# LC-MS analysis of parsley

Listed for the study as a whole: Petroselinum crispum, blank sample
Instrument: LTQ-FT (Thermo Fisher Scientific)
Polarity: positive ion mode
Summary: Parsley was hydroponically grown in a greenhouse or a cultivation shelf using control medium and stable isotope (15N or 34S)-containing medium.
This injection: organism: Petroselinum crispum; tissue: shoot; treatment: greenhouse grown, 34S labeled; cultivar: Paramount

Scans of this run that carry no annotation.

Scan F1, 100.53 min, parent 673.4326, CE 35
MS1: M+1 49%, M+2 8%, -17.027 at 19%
269.204; I=152
301.160; I=154
333.298; I=121
339.310; I=127
351.390; I=247
369.369; I=436
387.338; I=269
395.246; I=124
443.393; I=260
461.325; I=550
566.352; I=138
581.450; I=121
614.348; I=503
615.345; I=342
619.510; I=117
637.484; I=708
654.828; I=224
655.444; I=1000

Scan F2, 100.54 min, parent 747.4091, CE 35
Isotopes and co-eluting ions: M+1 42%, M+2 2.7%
349.230; I=49
359.946; I=54
390.349; I=89
392.338; I=56
469.214; I=621
535.231; I=1000
536.320; I=429
547.988; I=68
555.458; I=41
559.010; I=47
623.281; I=44
635.181; I=53
674.478; I=49
687.485; I=55
690.769; I=61
729.579; I=170
730.260; I=231
731.244; I=128

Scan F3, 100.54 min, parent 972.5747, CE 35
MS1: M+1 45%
310.380; I=232
341.030; I=1000
353.293; I=567
413.772; I=781
455.202; I=138
460.403; I=175
475.397; I=311
496.726; I=176
543.157; I=333
554.420; I=497
716.518; I=421
732.351; I=213
807.123; I=303
826.810; I=644
827.689; I=552
870.359; I=685
912.001; I=289
953.870; I=251

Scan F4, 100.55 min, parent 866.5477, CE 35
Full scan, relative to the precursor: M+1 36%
487.131; I=96
507.462; I=387
508.562; I=780
515.137; I=362
569.343; I=131
575.335; I=205
579.784; I=193
635.236; I=1000
636.454; I=150
652.527; I=198
703.838; I=129
709.271; I=108
733.448; I=156
777.727; I=115
807.403; I=249
814.037; I=133
831.224; I=458
849.458; I=896

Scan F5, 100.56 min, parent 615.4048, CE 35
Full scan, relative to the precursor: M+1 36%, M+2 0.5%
221.138; I=43
247.304; I=34
261.158; I=58
275.308; I=33
299.295; I=40
311.297; I=41
363.180; I=50
364.316; I=34
377.309; I=47
389.338; I=47
429.323; I=213
445.366; I=40
447.370; I=47
497.339; I=51
539.539; I=31
557.391; I=347
579.529; I=39
597.411; I=1000

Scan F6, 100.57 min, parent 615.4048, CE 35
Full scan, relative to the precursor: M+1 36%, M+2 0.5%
222.111; I=115
261.954; I=73
309.350; I=115
335.208; I=232
390.370; I=113
416.085; I=94
430.216; I=287
446.922; I=84
497.953; I=114
516.318; I=162
524.187; I=88
542.742; I=75
556.648; I=79
557.834; I=632
558.597; I=933
574.663; I=120
597.991; I=631
598.609; I=1000

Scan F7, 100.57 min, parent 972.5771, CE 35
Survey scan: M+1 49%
321.274; I=329
322.717; I=806
496.585; I=1000
590.105; I=454
673.326; I=333
736.606; I=304
779.484; I=329
801.141; I=255
856.947; I=453
862.693; I=478
872.440; I=304
913.779; I=378
941.539; I=428

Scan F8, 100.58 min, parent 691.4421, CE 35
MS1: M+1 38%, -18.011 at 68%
267.034; I=124
268.145; I=149
309.227; I=124
335.163; I=165
337.334; I=158
352.295; I=155
528.531; I=221
529.842; I=200
530.508; I=567
548.529; I=199
564.367; I=141
630.378; I=125
631.238; I=151
638.495; I=177
655.530; I=208
656.398; I=297
673.573; I=225
674.347; I=1000

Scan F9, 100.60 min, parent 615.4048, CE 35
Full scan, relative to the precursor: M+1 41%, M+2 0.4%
221.106; I=49
259.125; I=38
261.195; I=53
311.274; I=42
363.216; I=39
364.286; I=32
377.423; I=46
389.230; I=48
391.365; I=34
429.366; I=191
447.386; I=33
497.554; I=33
515.434; I=34
539.509; I=49
555.360; I=31
557.377; I=352
579.466; I=35
597.399; I=1000

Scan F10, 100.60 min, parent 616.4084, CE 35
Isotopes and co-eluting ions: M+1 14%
261.141; I=72
270.279; I=53
287.187; I=45
320.384; I=41
362.312; I=40
390.295; I=119
395.198; I=39
408.380; I=87
429.171; I=51
430.334; I=76
445.386; I=51
446.191; I=51
554.297; I=37
557.363; I=53
558.539; I=1000
574.679; I=47
598.502; I=867
599.371; I=38

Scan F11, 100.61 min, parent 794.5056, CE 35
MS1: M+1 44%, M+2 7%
307.178; I=96
309.234; I=96
457.239; I=87
499.686; I=143
513.446; I=146
514.226; I=106
522.431; I=123
597.364; I=1000
615.239; I=178
625.586; I=94
686.985; I=78
693.348; I=79
698.579; I=81
734.666; I=136
751.714; I=115
759.148; I=285
775.789; I=100
776.855; I=212

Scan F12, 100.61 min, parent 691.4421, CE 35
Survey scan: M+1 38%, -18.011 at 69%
220.236; I=105
267.088; I=243
282.124; I=177
335.392; I=104
338.310; I=108
349.169; I=106
449.153; I=104
494.122; I=123
505.411; I=109
529.464; I=234
530.341; I=702
547.329; I=254
582.477; I=112
604.386; I=113
632.456; I=208
656.341; I=387
673.667; I=339
674.400; I=1000

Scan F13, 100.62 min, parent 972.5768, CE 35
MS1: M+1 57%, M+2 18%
306.776; I=311
367.076; I=297
405.418; I=414
411.928; I=792
423.362; I=645
485.229; I=369
496.522; I=482
520.746; I=519
643.468; I=282
681.385; I=435
682.396; I=331
695.534; I=1000
772.053; I=486
779.521; I=472
811.408; I=267
859.507; I=527
954.573; I=434
955.410; I=469

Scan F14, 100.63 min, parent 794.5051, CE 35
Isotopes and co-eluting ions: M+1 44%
497.330; I=195
515.724; I=204
522.467; I=207
579.402; I=179
597.414; I=1000
614.482; I=189
637.859; I=167
653.688; I=385
660.402; I=167
674.134; I=161
718.356; I=245
734.023; I=185
748.427; I=169
750.616; I=295
751.371; I=275
758.565; I=220
759.251; I=508
762.418; I=286

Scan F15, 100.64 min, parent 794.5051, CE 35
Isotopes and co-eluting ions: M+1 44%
257.191; I=224
461.380; I=428
510.790; I=285
563.464; I=286
598.431; I=475
607.553; I=250
625.224; I=243
629.449; I=345
631.456; I=489
635.637; I=386
661.496; I=774
675.096; I=306
689.711; I=205
721.644; I=206
735.142; I=387
751.486; I=368
763.775; I=211
777.587; I=1000

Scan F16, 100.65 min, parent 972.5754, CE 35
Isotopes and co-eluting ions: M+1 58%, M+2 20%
309.157; I=144
324.278; I=390
408.470; I=152
523.332; I=228
533.386; I=339
611.804; I=254
676.217; I=336
681.549; I=1000
695.425; I=833
714.763; I=413
779.441; I=602
788.059; I=246
813.226; I=134
827.736; I=126
910.054; I=324
913.085; I=265
915.681; I=168
955.821; I=160

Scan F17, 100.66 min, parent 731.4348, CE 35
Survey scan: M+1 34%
453.266; I=507
454.333; I=132
519.349; I=1000
520.398; I=315

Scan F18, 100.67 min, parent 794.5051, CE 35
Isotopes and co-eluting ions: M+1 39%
357.350; I=381
383.257; I=528
453.273; I=299
493.573; I=323
515.336; I=676
532.163; I=300
558.708; I=309
578.251; I=358
615.298; I=322
628.182; I=528
631.444; I=457
637.393; I=366
661.398; I=1000
665.565; I=603
677.700; I=768
721.533; I=964
723.492; I=404
735.524; I=382

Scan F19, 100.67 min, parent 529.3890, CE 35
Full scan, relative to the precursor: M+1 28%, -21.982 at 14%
159.101; I=82
173.104; I=69
177.088; I=64
195.134; I=232
261.269; I=88
299.260; I=52
313.304; I=57
317.248; I=115
337.311; I=58
339.395; I=56
363.376; I=55
419.467; I=367
437.452; I=1000
455.393; I=394
473.502; I=237
475.489; I=104
493.523; I=155
511.389; I=831

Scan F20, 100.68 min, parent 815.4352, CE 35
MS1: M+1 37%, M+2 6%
347.183; I=129
409.206; I=130
507.338; I=816
537.288; I=87
565.325; I=1000
568.832; I=98
624.309; I=114
635.477; I=142
652.335; I=108
653.539; I=127
681.336; I=98
727.656; I=115
755.356; I=155
757.612; I=94
766.350; I=84
779.503; I=107
796.548; I=124
797.584; I=482

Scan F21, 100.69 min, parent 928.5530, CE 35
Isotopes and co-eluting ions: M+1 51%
295.234; I=507
306.085; I=351
306.873; I=382
479.164; I=571
540.049; I=1000
626.450; I=320
647.524; I=877
782.327; I=604
852.752; I=911
911.056; I=413

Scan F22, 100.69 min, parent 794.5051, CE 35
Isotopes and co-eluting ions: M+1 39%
417.103; I=386
497.858; I=271
506.379; I=498
517.341; I=252
531.241; I=278
533.272; I=379
626.780; I=655
632.673; I=243
633.897; I=339
653.655; I=294
724.646; I=317
728.549; I=346
736.654; I=786
738.169; I=565
761.517; I=286
777.963; I=614
779.083; I=1000
783.572; I=382

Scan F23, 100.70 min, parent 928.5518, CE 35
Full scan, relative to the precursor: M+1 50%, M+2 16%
278.693; I=348
323.254; I=762
337.259; I=1000
367.190; I=655
586.774; I=717
666.802; I=587
910.472; I=312

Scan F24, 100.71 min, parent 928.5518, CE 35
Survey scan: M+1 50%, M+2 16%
263.111; I=636
307.132; I=613
349.323; I=986
367.043; I=455
437.258; I=873
495.071; I=447
587.981; I=695
600.502; I=501
633.525; I=534
679.208; I=763
685.256; I=425
699.228; I=476
727.777; I=341
747.482; I=518
795.434; I=401
819.718; I=340
821.250; I=1000
885.775; I=402

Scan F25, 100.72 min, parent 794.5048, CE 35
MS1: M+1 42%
358.879; I=663
395.249; I=395
410.420; I=459
444.370; I=990
446.197; I=598
454.929; I=805
479.564; I=1000
536.697; I=462
553.218; I=427
604.867; I=341
614.319; I=784
643.742; I=385
644.647; I=562
699.618; I=358
704.669; I=598
735.235; I=652
738.441; I=538
752.858; I=602

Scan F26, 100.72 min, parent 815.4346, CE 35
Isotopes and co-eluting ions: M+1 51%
279.178; I=73
347.248; I=110
397.220; I=87
399.054; I=62
494.510; I=65
507.241; I=708
565.342; I=1000
595.478; I=147
634.710; I=94
652.441; I=99
653.583; I=92
755.682; I=69
756.652; I=73
757.867; I=79
771.031; I=94
779.450; I=73
796.613; I=321
797.549; I=404

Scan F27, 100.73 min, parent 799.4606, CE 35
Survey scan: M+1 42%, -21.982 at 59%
331.271; I=63
491.306; I=1000
492.392; I=27
549.331; I=385
637.541; I=30
701.525; I=24
781.498; I=83

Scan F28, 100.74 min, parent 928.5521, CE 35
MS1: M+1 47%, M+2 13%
263.189; I=875
265.265; I=538
280.173; I=295
309.156; I=885
310.072; I=1000
323.047; I=821
345.059; I=346
355.074; I=522
366.899; I=516
587.760; I=483
647.408; I=849
650.713; I=443
677.898; I=490
745.249; I=368
787.780; I=443
821.466; I=362
841.638; I=406
874.696; I=307

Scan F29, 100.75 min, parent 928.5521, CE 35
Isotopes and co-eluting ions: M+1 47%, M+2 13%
297.111; I=502
310.279; I=460
351.278; I=684
352.438; I=728
367.288; I=454
480.982; I=464
494.669; I=460
499.282; I=454
543.817; I=505
667.291; I=636
735.613; I=707
761.657; I=505
826.788; I=750
853.883; I=1000
875.867; I=614
887.230; I=809
903.607; I=682
910.114; I=478

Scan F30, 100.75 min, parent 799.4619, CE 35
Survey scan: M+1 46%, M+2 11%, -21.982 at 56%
331.314; I=77
491.314; I=1000
492.300; I=40
549.303; I=363
701.430; I=26
781.547; I=93
